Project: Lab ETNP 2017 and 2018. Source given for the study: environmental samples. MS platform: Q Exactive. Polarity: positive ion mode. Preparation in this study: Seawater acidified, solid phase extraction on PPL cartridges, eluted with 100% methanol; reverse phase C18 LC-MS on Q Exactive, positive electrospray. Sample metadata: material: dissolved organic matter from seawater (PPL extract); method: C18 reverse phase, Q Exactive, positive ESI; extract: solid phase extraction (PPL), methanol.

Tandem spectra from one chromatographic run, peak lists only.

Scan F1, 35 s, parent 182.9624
msms = {84.9597: 41, 86.9927: 4, 100.9812: 5, 102.9702: 5, 105.0037: 4, 117.9905: 43, 118.9914: 100, 133.9810: 3, 134.9988: 69, 136.0009: 34, 137.0020: 99, 140.0026: 24, 142.0081: 13, 142.0350: 4, 149.0084: 27, 153.0094: 34, 160.0185: 3, 160.0457: 6, 162.9938: 70, 172.9782: 11}

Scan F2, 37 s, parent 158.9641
msms = {90.9766: 11, 99.9798: 10, 117.9904: 100, 136.0010: 68, 141.0063: 5, 154.0115: 5}

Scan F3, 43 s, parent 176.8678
msms = {80.9480: 100, 82.9450: 41, 118.0348: 4, 121.9849: 6, 136.0010: 22, 139.9954: 5, 154.0116: 24, 159.0615: 13}

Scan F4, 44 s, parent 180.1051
msms = {78.9845: 1, 82.0139: 3, 82.9449: 1, 96.9952: 17, 100.0244: 17, 115.0055: 1, 118.0349: 6, 118.0582: 1, 120.8782: 1, 134.0295: 1, 162.0919: 1, 174.9758: 1, 180.1049: 100}

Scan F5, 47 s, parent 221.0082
msms = {82.0139: 12, 100.0244: 44, 118.0350: 17, 136.0456: 3, 179.9812: 100, 197.9917: 90, 202.9970: 7, 216.0026: 6, 221.0078: 4}

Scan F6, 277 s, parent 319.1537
msms = {81.0701: 45, 83.0492: 35, 93.0698: 43, 105.0700: 35, 107.0855: 34, 109.0649: 56, 119.0855: 43, 121.0650: 35, 131.0855: 42, 143.0857: 39, 145.1010: 40, 157.1012: 36, 159.0808: 38, 161.0960: 45, 171.1167: 45, 173.0960: 35, 176.1072: 45, 177.1106: 43, 185.1325: 41, 187.1114: 36, 199.1114: 40, 213.1275: 51, 217.1230: 38, 241.1220: 35, 255.1371: 61, 273.1471: 60, 301.1139: 48, 301.1464: 100}

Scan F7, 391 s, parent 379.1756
msms = {83.0493: 23, 93.0699: 28, 95.0491: 26, 95.0854: 39, 109.0647: 28, 109.1012: 24, 114.0912: 64, 119.0853: 30, 121.1008: 32, 123.0804: 23, 131.1178: 63, 133.1009: 27, 145.1013: 23, 157.1015: 23, 161.0963: 27, 171.1169: 23, 199.1802: 31, 297.1479: 29, 301.1429: 25, 315.1580: 41, 315.1961: 24, 335.3046: 32, 343.1538: 50, 343.1902: 26, 361.1642: 58, 361.2017: 33, 362.1668: 31, 379.1722: 100}

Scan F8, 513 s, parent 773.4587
msms = {348.8417: 3, 695.4283: 14, 713.4414: 33, 773.4609: 100}

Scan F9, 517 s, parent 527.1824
msms = {121.1010: 2, 133.1014: 4, 149.0948: 3, 169.1020: 3, 171.1198: 3, 189.9690: 2, 456.7170: 3, 527.1817: 100}
